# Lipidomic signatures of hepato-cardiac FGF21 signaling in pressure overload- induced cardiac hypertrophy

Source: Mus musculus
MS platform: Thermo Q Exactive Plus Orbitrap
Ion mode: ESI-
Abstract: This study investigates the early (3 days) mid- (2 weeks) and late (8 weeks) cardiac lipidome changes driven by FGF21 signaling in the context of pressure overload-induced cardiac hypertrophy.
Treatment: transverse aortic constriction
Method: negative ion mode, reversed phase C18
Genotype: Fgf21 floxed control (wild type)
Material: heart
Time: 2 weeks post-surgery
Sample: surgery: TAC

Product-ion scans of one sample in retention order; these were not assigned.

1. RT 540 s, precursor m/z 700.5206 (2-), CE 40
M/Z|Rel. Int. %
140.0104|5
196.0373|3
197.0402|2
239.2394|2
240.2413|2
255.2330|4
256.2368|3
279.2327|64
280.2364|74
281.2391|41
312.0084|2
407.3685|2
419.2797|3
424.9720|2
436.2786|3
437.2881|6
438.2905|4
622.0533|2
700.5213|100
1051.7841|2
1087.7930|2
1123.4070|2

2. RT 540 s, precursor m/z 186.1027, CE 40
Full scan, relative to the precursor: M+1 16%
M/Z|Rel. Int. %
97.9297|3
99.0034|3
99.9243|5
116.9941|7
142.8969|4
145.0761|7
158.8916|5
166.9925|3
170.0714|22
186.1027|100

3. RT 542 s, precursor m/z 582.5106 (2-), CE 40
M/Z|Rel. Int. %
102.1611|6
104.9882|6
119.1310|6
136.8637|7
237.2231|30
263.2371|8
280.2651|28
321.0012|7
348.4609|7
369.1219|7
514.3518|8
536.5038|100
573.8447|8
759.9389|8

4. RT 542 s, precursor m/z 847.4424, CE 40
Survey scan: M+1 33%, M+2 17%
M/Z|Rel. Int. %
78.9575|100
187.8929|13
264.3253|8
294.8252|9
335.0744|9
511.2114|26
531.6479|9
539.2079|49
596.9488|10
755.4329|32

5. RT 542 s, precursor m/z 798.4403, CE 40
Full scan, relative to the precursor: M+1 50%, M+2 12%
M/Z|Rel. Int. %
58.9670|12
78.9575|100
99.9246|28
104.1310|13
114.9475|18
115.9193|15
141.9587|15
179.8912|15
196.8943|51
239.2388|30
279.2335|42
297.0858|14
460.9626|13
544.5533|13
640.8533|13
735.7355|14
738.3932|34
798.4373|96

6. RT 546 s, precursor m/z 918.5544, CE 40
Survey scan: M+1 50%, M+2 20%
M/Z|Rel. Int. %
115.9193|100
116.9270|3
158.9743|26
225.8637|2

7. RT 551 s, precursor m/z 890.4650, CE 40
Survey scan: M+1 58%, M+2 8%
M/Z|Rel. Int. %
78.9575|100
99.9244|23
115.9192|13
179.8906|28
180.8987|12
196.8943|52
230.9931|8
283.2638|19
424.2417|10
481.7144|9
546.2313|13
612.1131|11
806.5480|11
830.4292|13
872.4612|13
890.4637|49

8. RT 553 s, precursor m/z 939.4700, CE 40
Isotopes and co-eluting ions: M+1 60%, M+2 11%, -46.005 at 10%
M/Z|Rel. Int. %
78.9575|100
122.0004|9
125.0526|7
196.0379|10
236.8307|8
283.2650|18
386.3629|8
481.3167|8
537.2244|12
539.2432|24
555.2374|16
583.2303|47
847.4651|22
881.9208|9

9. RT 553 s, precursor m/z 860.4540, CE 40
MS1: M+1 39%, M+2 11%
M/Z|Rel. Int. %
78.9574|100
99.9244|21
100.9447|13
115.9194|22
126.0078|9
141.9591|12
178.1096|9
179.8908|20
196.8944|43
253.2535|17
290.1887|10
293.3605|9
426.3540|10
516.2190|19
648.4881|10
800.4188|26
860.4613|26

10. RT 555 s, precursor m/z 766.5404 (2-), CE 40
M/Z|Rel. Int. %
140.0103|6
231.7037|5
255.2326|60
281.2484|5
305.2497|7
331.2648|100
452.2766|6
581.1649|5
766.5416|91
969.6755|6
1079.6949|6
1323.2822|6

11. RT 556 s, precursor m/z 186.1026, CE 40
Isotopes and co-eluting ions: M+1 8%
M/Z|Rel. Int. %
76.0212|3
99.9240|5
116.9942|7
145.0760|7
166.9914|5
170.0710|18
186.1028|100

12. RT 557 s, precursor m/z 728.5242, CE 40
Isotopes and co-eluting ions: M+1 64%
M/Z|Rel. Int. %
78.9576|12
153.1449|9
161.1436|8
188.8700|8
269.2498|52
279.2336|100
393.2696|8
424.7125|8
469.3337|9
728.5286|27

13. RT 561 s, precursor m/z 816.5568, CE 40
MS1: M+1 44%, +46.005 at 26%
M/Z|Rel. Int. %
78.9575|31
103.0683|11
123.9278|10
283.2436|23
309.2812|72
327.2328|100
337.7826|13
389.7885|16
506.3262|15
816.5596|22

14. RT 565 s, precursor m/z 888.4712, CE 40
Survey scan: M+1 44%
M/Z|Rel. Int. %
78.9575|100
93.9808|13
97.9298|35
113.9249|20
152.9947|16
177.8966|38
179.9346|11
194.8997|58
283.2650|50
308.2211|14
544.2344|16
677.6294|15
870.4611|39
888.4730|50

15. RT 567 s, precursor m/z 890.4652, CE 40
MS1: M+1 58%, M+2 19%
M/Z|Rel. Int. %
78.9575|100
99.9243|33
114.9481|8
115.9193|18
116.9273|5
141.9591|9
152.9947|17
179.8912|30
180.8992|10
194.8775|4
196.0372|7
196.8942|51
204.9222|4
283.2645|34
419.2597|5
463.1544|4
546.2292|21
564.2401|5
588.1824|3
830.4223|16
872.4542|17
890.4626|45

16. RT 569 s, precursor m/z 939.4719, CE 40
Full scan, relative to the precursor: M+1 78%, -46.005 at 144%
M/Z|Rel. Int. %
78.9574|100
99.9808|6
196.0373|13
283.2642|23
284.2673|7
480.3081|9
481.3138|15
539.2405|13
555.2363|9
583.2309|40
756.9935|7
847.4624|14

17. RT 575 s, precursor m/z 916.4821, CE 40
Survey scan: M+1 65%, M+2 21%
M/Z|Rel. Int. %
66.8896|10
78.9575|100
99.9244|25
110.9802|11
115.9192|16
179.8921|25
196.8945|50
243.8094|12
309.2809|31
367.8671|13
572.2526|16
595.8270|16
632.5443|15
659.5012|16
683.7368|15
856.4381|22
898.4670|23
916.4861|47

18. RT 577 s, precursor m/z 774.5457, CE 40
M/Z|Rel. Int. %
78.9573|54
94.9744|14
104.0952|13
118.0810|12
128.9368|13
194.8635|15
208.7894|17
301.2186|21
327.2343|31
329.2485|25
355.2650|91
774.5496|100

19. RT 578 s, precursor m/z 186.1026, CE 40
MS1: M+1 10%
M/Z|Rel. Int. %
83.8995|2
92.9941|3
99.9243|4
116.9939|5
142.8966|3
145.0757|7
158.8914|3
158.9867|3
166.9913|3
170.0720|20
186.1029|100

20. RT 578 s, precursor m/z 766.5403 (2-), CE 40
M/Z|Rel. Int. %
113.1584|2
117.1252|2
140.0100|9
196.0360|5
203.2971|2
205.9553|2
211.7128|2
222.0971|3
255.2324|3
259.2431|3
281.2482|8
283.2638|54
303.2324|75
305.2478|17
450.0480|2
480.3073|4
766.5417|100
904.9791|3
917.3317|3
974.0621|3
986.3618|3
1331.8246|3

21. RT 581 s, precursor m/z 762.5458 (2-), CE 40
M/Z|Rel. Int. %
133.7078|2
140.0102|3
143.0667|2
151.7877|2
196.0376|3
230.1764|2
255.2326|7
283.2419|7
327.2332|31
329.2487|37
342.7033|2
358.5340|3
452.3164|6
474.7753|3
762.5457|100
930.2206|4
1514.2368|4

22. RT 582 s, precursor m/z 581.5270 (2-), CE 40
M/Z|Rel. Int. %
97.0750|71
279.3766|75
297.2942|78
449.7220|77
528.5461|75
535.5261|100
784.8200|78

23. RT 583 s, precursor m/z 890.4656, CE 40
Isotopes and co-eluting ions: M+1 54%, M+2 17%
M/Z|Rel. Int. %
78.9574|100
98.9469|17
99.9243|37
102.1167|14
115.9190|22
123.9005|12
179.8915|14
196.8944|33
216.7555|14
283.2636|24
284.1807|15
286.1293|16
460.4393|15
508.9282|16
546.4686|18
666.3399|17
696.9941|18
890.4592|30

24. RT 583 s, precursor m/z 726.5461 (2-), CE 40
M/Z|Rel. Int. %
127.1702|3
174.0106|3
279.2325|100
279.5135|2
280.2359|6
305.2459|4
306.2521|5
400.2296|3
464.3163|4
726.5439|75
1075.6530|4

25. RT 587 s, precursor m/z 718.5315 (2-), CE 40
M/Z|Rel. Int. %
99.1553|3
113.3768|3
115.8687|3
118.9391|3
139.6414|3
140.0102|8
238.1680|3
255.2333|39
256.2361|36
257.2389|11
281.2484|51
282.2517|69
283.2548|39
572.2970|3
657.3170|3
718.5316|100
788.7032|3
841.3332|3
946.2141|4

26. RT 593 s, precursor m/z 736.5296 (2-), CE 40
M/Z|Rel. Int. %
115.8640|4
118.5766|3
119.1237|3
140.0105|10
163.2227|4
258.1812|4
273.4560|4
303.2325|100
432.2884|11
450.2421|5
450.3004|16
465.1812|5
498.2354|4
599.1797|4
647.4547|4
736.5313|83
816.0624|4

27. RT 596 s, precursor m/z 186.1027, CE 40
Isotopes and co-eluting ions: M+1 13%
M/Z|Rel. Int. %
63.0116|2
92.9942|3
99.9244|3
113.0235|2
116.9950|2
145.0758|5
166.9911|4
170.0715|19
186.1028|100

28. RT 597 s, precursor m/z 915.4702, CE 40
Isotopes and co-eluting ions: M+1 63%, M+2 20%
M/Z|Rel. Int. %
78.9575|100
138.9431|5
148.9016|5
155.9032|5
196.0376|15
280.9403|6
283.2643|10
288.9753|8
335.6787|5
353.8981|6
383.9279|6
472.2062|6
480.3066|8
513.8738|5
539.2432|23
555.2360|8
583.2324|37
603.2020|16
755.9624|6
823.4660|15
853.8016|7

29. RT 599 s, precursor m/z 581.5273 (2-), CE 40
M/Z|Rel. Int. %
103.3129|65
104.6372|75
120.6723|72
128.3777|67
132.9499|77
158.0423|67
186.1625|66
295.0001|82
375.4184|82
535.5211|100

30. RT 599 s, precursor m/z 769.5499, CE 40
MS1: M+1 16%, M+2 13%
M/Z|Rel. Int. %
56.8957|10
64.9547|11
78.9577|48
102.8799|9
140.0111|16
226.0977|9
252.8357|10
260.2453|10
283.2641|33
284.2665|47
285.2717|22
303.2312|52
304.2366|100
305.2397|76
306.2442|25
440.5138|11
459.2712|11
481.3138|16
769.5521|59
